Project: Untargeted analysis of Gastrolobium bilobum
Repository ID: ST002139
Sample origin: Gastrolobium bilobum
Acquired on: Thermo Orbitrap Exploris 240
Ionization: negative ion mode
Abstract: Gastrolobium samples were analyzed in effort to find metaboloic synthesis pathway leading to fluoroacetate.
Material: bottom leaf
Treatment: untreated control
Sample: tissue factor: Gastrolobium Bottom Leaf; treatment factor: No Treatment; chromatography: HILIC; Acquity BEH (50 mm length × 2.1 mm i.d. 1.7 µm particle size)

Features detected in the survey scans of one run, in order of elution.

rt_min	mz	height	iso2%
1.92	317.951	1.2e5	-
1.92	657.387	6.3e4	-
1.92	250.976	4.9e4	-
1.92	690.879	3.2e5	-
1.92	385.939	1.1e5	-
1.93	266.088	4.5e5	-
1.93	135.043	4.8e4	-
1.93	309.020	1.1e5	-
1.93	227.055	7.4e4	-
1.93	269.088	5.7e4	-
1.93	293.049	5.1e5	-
1.93	59.014	1.9e5	-
1.93	343.046	1.3e5	-
1.93	220.083	1.2e5	-
1.93	293.124	9.3e4	-
1.93	97.012	7.9e4	-
1.93	294.982	5.7e4	-
1.93	101.024	4.5e5	-
1.93	173.046	4.4e5	-
1.93	71.014	2.4e5	-
1.93	297.119	1.8e5	-
1.93	329.088	1.7e5	-
1.93	377.008	7.4e4	-
1.93	444.995	7.3e4	-
1.93	275.039	6.2e4	-
1.93	323.135	6.1e4	-
1.93	265.093	5.9e4	-
1.93	262.977	5.1e4	-
1.93	205.072	4.7e4	-
1.94	207.051	4.9e5	-
1.94	163.061	3.7e5	-
1.94	255.072	3.2e5	-
1.94	227.077	2.5e5	-
1.94	173.009	1.7e5	-
1.94	241.033	1.7e5	-
1.94	131.035	1.7e5	-
1.94	145.014	9.2e4	-
1.94	371.120	8.2e4	-
1.94	219.051	7.6e4	-
1.94	512.983	7.2e4	-
1.94	325.114	6.4e4	-
1.94	370.958	5.8e4	-
1.94	133.051	4.7e4	-
1.94	161.046	5.8e5	-
1.94	181.072	5.8e5	-
1.94	343.125	5.1e5	-
1.94	143.035	2.4e5	-
1.94	299.098	1.4e5	-
1.94	411.112	1.1e5	-
1.94	175.025	9.2e4	-
1.94	305.018	5.6e4	-
1.94	243.051	1.1e5	-
1.94	381.104	7.2e4	-
1.94	277.054	4.9e4	-
1.94	232.987	6.1e4	-
1.94	373.056	5.5e4	-
1.94	368.962	5.3e4	-
1.95	193.072	5.0e5	-
1.95	323.060	2.3e5	-
1.95	129.936	1.5e5	-
1.95	307.065	8.9e4	-
1.95	300.974	4.8e4	-
1.95	173.926	3.2e5	-
1.95	229.048	7.8e4	-
1.95	315.093	7.2e4	-
1.95	144.923	2.9e5	-
1.95	285.083	1.1e5	-
1.95	227.060	7.2e4	-
1.95	184.993	7.0e4	-
1.95	245.043	5.8e4	-
1.95	376.969	5.2e4	-
1.95	242.052	4.8e4	-
1.96	100.934	2.9e5	-
1.96	215.033	1.4e5	-
1.96	230.998	7.0e4	-
1.96	173.006	2.3e5	-
1.96	224.803	1.1e5	-
1.96	283.104	7.7e4	-
1.96	530.866	5.3e4	-
1.96	397.097	1.9e5	-
1.96	319.080	1.1e5	-
1.96	308.099	1.0e5	-
1.96	182.977	9.2e4	-
1.96	389.130	9.1e4	-
1.96	346.099	8.6e4	-
1.96	462.878	7.7e4	-
1.97	171.030	8.6e4	-
1.97	136.863	4.7e5	-
1.97	155.874	1.3e5	-
1.97	116.929	1.2e5	-
1.97	394.891	2.8e5	-
1.97	138.860	9.9e4	-
1.97	278.099	5.9e4	-
1.97	264.934	5.9e4	-
1.97	308.982	5.7e4	-
1.97	100.905	4.9e4	-
1.97	93.008	5.1e5	-
1.98	129.976	2.3e5	-
1.98	326.903	2.1e5	-
1.98	68.996	1.8e5	-
1.98	337.078	1.4e5	-
1.98	194.906	6.5e4	-
1.98	332.922	4.9e4	-
1.98	133.014	5.5e5	-
1.98	102.957	6.1e4	-
1.98	80.002	5.9e4	-
1.98	289.015	1.1e5	-
1.98	233.028	7.1e4	-
1.98	211.082	6.1e4	-
1.98	142.982	5.9e4	-
1.98	306.919	5.3e4	-
1.98	172.958	4.9e4	-
1.98	99.009	8.6e4	-
1.98	218.964	6.6e4	-
1.98	262.976	5.3e4	-
1.98	174.002	5.3e4	-
1.99	189.997	3.1e5	-
1.99	189.041	2.0e5	-
1.99	197.963	1.9e5	-
1.99	287.052	1.3e5	-
1.99	198.038	5.1e4	-
1.99	240.994	1.1e5	-
1.99	217.033	1.0e5	-
1.99	426.946	5.5e4	-
1.99	290.971	1.4e5	-
1.99	183.000	9.0e4	-
1.99	234.023	6.6e4	-
1.99	237.025	6.4e4	-
1.99	435.894	8.9e4	-
1.99	247.960	6.7e4	-
2.00	358.958	8.3e4	-
2.00	226.801	7.2e4	-
2.00	367.907	1.9e5	-
2.00	182.978	9.1e4	-
2.00	258.916	1.7e5	-
2.00	180.900	6.8e4	-
2.00	146.966	2.4e5	-
2.01	68.996	1.5e5	-
2.01	357.104	9.4e4	-
2.01	212.882	4.9e4	-
2.01	374.094	4.9e4	-
2.01	132.992	4.4e5	-
2.01	283.104	4.0e5	-
2.01	319.080	2.7e5	-
2.01	447.093	1.1e5	-
2.01	201.002	1.1e5	-
2.01	321.077	1.0e5	-
2.01	285.083	9.1e4	-
2.01	311.005	5.1e4	-
2.01	346.099	4.6e5	-
2.01	302.073	3.3e5	-
2.01	275.054	3.2e5	-
2.01	222.984	1.9e5	-
2.01	389.130	1.7e5	-
2.01	345.104	1.5e5	-
2.01	68.996	1.5e5	-
2.01	277.052	1.2e5	-
2.01	243.018	1.2e5	-
2.01	163.025	6.7e4	-
2.01	229.009	5.1e4	-
2.02	353.070	4.2e5	-
2.02	135.030	1.4e5	-
2.02	403.067	7.7e4	-
2.02	210.884	6.3e4	-
2.02	101.024	5.1e4	-
2.02	475.167	1.9e5	-
2.02	327.130	8.1e4	-
2.02	441.123	7.2e4	-
2.02	431.141	2.5e5	-
2.02	373.135	1.5e5	-
2.02	363.106	6.4e4	-
2.02	390.125	5.4e4	-
2.02	209.067	5.2e5	-
2.02	118.051	1.1e5	-
2.02	186.038	9.9e4	-
2.02	100.905	5.9e4	-
2.02	79.018	4.7e4	-
2.03	304.034	1.3e5	-
2.03	273.020	4.9e4	-
2.03	277.037	1.3e5	-
2.03	319.065	1.7e5	-
2.03	395.018	9.1e4	-
2.03	461.151	6.1e4	-
2.04	327.031	3.9e5	-
2.04	271.068	1.1e5	-
2.04	347.060	2.4e5	-
2.04	288.955	1.7e5	-
2.04	290.952	1.3e5	-
2.04	217.083	1.3e5	-
2.04	249.015	7.1e4	-
2.04	289.040	5.6e4	-
2.04	344.040	2.8e5	-
2.04	245.984	1.8e5	-
2.04	346.978	1.0e5	-
2.04	192.841	5.1e4	-
2.05	217.992	6.4e4	-
2.05	254.052	1.2e5	-
2.05	399.972	7.7e4	-
2.05	96.020	6.4e4	-
2.05	146.035	6.1e4	-
2.05	226.996	1.5e5	-
2.05	371.120	1.1e5	-
2.05	290.981	8.4e4	-
2.05	355.046	8.2e4	-
2.06	383.083	4.6e5	-
2.06	331.984	3.2e5	-
2.06	68.996	1.4e5	-
2.06	376.055	8.1e4	-
2.06	305.013	3.0e5	-
2.06	325.078	9.9e4	-
2.06	421.129	8.8e4	-
2.06	355.009	7.1e4	-
2.06	365.072	6.9e4	-
2.06	59.242	2.6e5	-
2.06	523.089	1.6e5	-
2.06	497.112	4.9e4	-
2.07	320.092	4.5e5	-
2.07	550.024	1.5e5	-
2.07	249.942	1.5e5	-
2.07	68.996	1.3e5	-
2.07	175.942	8.7e4	-
2.07	59.242	3.9e5	-
2.07	477.147	3.6e5	-
2.07	482.037	3.0e5	-
2.07	551.183	2.6e5	-
2.07	186.934	1.5e5	-
2.07	642.035	1.2e5	-
2.07	436.031	1.1e5	-
2.07	143.952	1.0e5	-
2.07	267.953	8.0e4	-
2.07	135.019	7.5e4	-
2.07	391.871	6.7e4	-
2.07	273.942	6.5e4	-
2.07	57.983	6.0e4	-
2.07	142.945	5.8e4	-
2.07	188.942	3.3e5	-
2.07	134.018	3.0e5	-
2.07	52.793	2.3e5	-
2.07	50.567	2.2e5	-
2.07	441.034	1.6e5	-
2.07	185.947	1.5e5	-
2.07	173.009	1.3e5	-
2.07	203.937	1.1e5	-
2.07	175.061	1.0e5	-
2.07	431.141	1.0e5	-
2.07	141.937	6.0e4	-
2.08	120.032	2.1e5	-
2.08	173.926	1.6e5	-
2.08	400.092	1.4e5	-
2.08	157.931	1.4e5	-
2.08	66.010	1.1e5	-
2.08	349.867	9.7e4	-
2.08	96.780	8.2e4	-
2.08	347.833	7.7e4	-
2.08	429.125	7.0e4	-
2.08	189.940	6.8e4	-
2.08	506.181	5.6e4	-
2.08	729.230	3.8e5	-
2.08	521.172	2.9e5	-
2.08	401.130	2.4e5	-
2.08	129.936	1.4e5	-
2.08	227.060	1.1e5	-
2.08	489.146	9.6e4	-
2.08	237.025	7.1e4	-
2.08	355.125	6.1e4	-
2.08	535.177	5.0e5	-
2.08	98.907	8.8e4	-
2.08	59.353	7.6e4	-
2.08	459.045	6.7e4	-
2.08	349.829	5.6e4	-
2.08	457.107	2.3e5	-
2.08	469.117	7.5e4	-
2.09	547.188	1.7e5	-
2.09	305.013	2.5e5	-
2.09	601.160	9.6e4	-
2.09	254.015	1.5e5	-
2.09	355.009	9.4e4	-
2.09	91.000	3.6e5	-
2.09	427.107	2.8e5	-
2.09	288.955	2.0e5	-
2.09	68.996	1.4e5	-
2.10	505.178	5.2e5	-
2.10	359.120	3.0e5	-
2.10	376.110	2.6e5	-
2.10	313.114	1.7e5	-
2.10	349.091	9.2e4	-
2.10	477.104	7.3e4	-
2.10	281.088	2.0e5	-
2.10	290.981	1.0e5	-
2.10	395.018	9.1e4	-
2.10	240.081	6.5e4	-
2.10	358.969	4.7e4	-
2.10	145.062	1.5e5	-
2.10	319.065	1.1e5	-
2.10	367.906	9.9e4	-
2.10	399.972	7.3e4	-
2.11	371.120	1.8e5	-
2.11	68.996	1.3e5	-
2.11	225.062	1.0e5	-
2.11	207.051	8.7e4	-
2.11	168.989	7.8e4	-
2.11	215.033	5.1e4	-
2.11	226.801	4.9e4	-
2.11	213.049	1.2e5	-
2.11	365.021	5.9e4	-
2.11	226.996	1.7e5	-
2.11	297.083	5.7e4	-
2.12	245.043	5.3e5	-
2.12	383.084	4.6e5	-
2.12	145.039	4.8e4	-
2.12	245.034	2.3e5	-
2.12	318.081	1.8e5	-
2.12	240.010	1.2e5	-
2.12	365.072	8.9e4	-
2.12	289.040	6.6e4	-
2.12	357.104	5.4e4	-
2.12	104.035	3.7e5	-
2.12	172.023	2.3e5	-
2.12	325.078	2.2e5	-
2.12	244.963	9.9e4	-
2.12	182.999	8.6e4	-
2.12	307.998	6.3e4	-
2.12	331.984	3.7e5	-
2.12	347.060	3.0e5	-
2.12	273.979	1.3e5	-
2.12	93.008	5.0e5	-
2.12	203.960	6.2e4	-
2.12	407.107	4.8e4	-
2.13	175.047	2.0e5	-
2.13	290.952	1.7e5	-
2.13	243.035	1.1e5	-
2.13	132.041	1.1e5	-
2.13	367.111	6.4e4	-
2.13	306.052	5.9e4	-
2.13	188.933	5.0e4	-
2.13	335.009	4.7e4	-
2.14	131.046	2.9e5	-
2.14	199.034	3.2e5	-
2.14	345.091	1.1e5	-
2.14	267.021	8.9e4	-
2.14	271.974	5.0e4	-
2.14	68.996	1.2e5	-
2.14	182.976	1.1e5	-
2.14	201.002	1.0e5	-
2.14	260.047	8.4e4	-
2.15	327.031	3.1e5	-
2.15	197.963	9.2e4	-
2.15	218.965	6.1e4	-
2.15	189.040	5.3e4	-
2.15	222.984	1.8e5	-
2.15	146.966	1.3e5	-
2.15	295.924	4.8e4	-
2.15	194.989	5.7e4	-
2.16	68.996	1.6e5	-
2.16	383.103	4.7e4	-
2.16	305.049	5.3e5	-
2.16	217.992	1.8e5	-
2.16	355.046	1.7e5	-
2.16	289.017	1.3e5	-
2.16	302.050	1.1e5	-
2.16	128.035	1.0e5	-
2.16	338.109	9.9e4	-
2.16	227.937	9.2e4	-
2.16	185.947	8.9e4	-
2.16	324.031	5.2e4	-
2.16	325.078	3.5e5	-
2.16	214.033	3.3e5	-
2.16	115.004	2.4e5	-
2.16	317.010	1.8e5	-
2.16	315.081	1.8e5	-
2.16	337.063	1.5e5	-
2.16	360.091	1.5e5	-
2.16	245.971	1.3e5	-
2.16	273.942	1.1e5	-
2.16	385.125	1.0e5	-
2.16	249.942	9.4e4	-
2.16	359.045	8.1e4	-
2.16	186.934	7.9e4	-
2.16	71.014	6.3e4	-
2.16	232.911	5.6e4	-
2.16	267.953	5.4e4	-
2.16	382.073	4.9e4	-
2.17	299.919	4.9e5	-
2.17	236.015	3.3e5	-
2.17	230.913	9.9e4	-
2.17	313.958	9.6e4	-
2.17	381.946	7.0e4	-
2.17	163.025	6.1e4	-
2.17	286.974	5.7e4	-
2.17	175.061	5.5e4	-
2.17	168.028	5.3e4	-
2.17	147.030	2.6e5	-
2.17	304.003	1.5e5	-
2.17	180.973	1.2e5	-
2.17	128.960	6.9e4	-
2.17	371.990	5.8e4	-
2.17	209.030	5.3e4	-
2.17	343.046	2.2e5	-
2.17	135.030	1.1e5	-
2.17	285.083	6.4e4	-
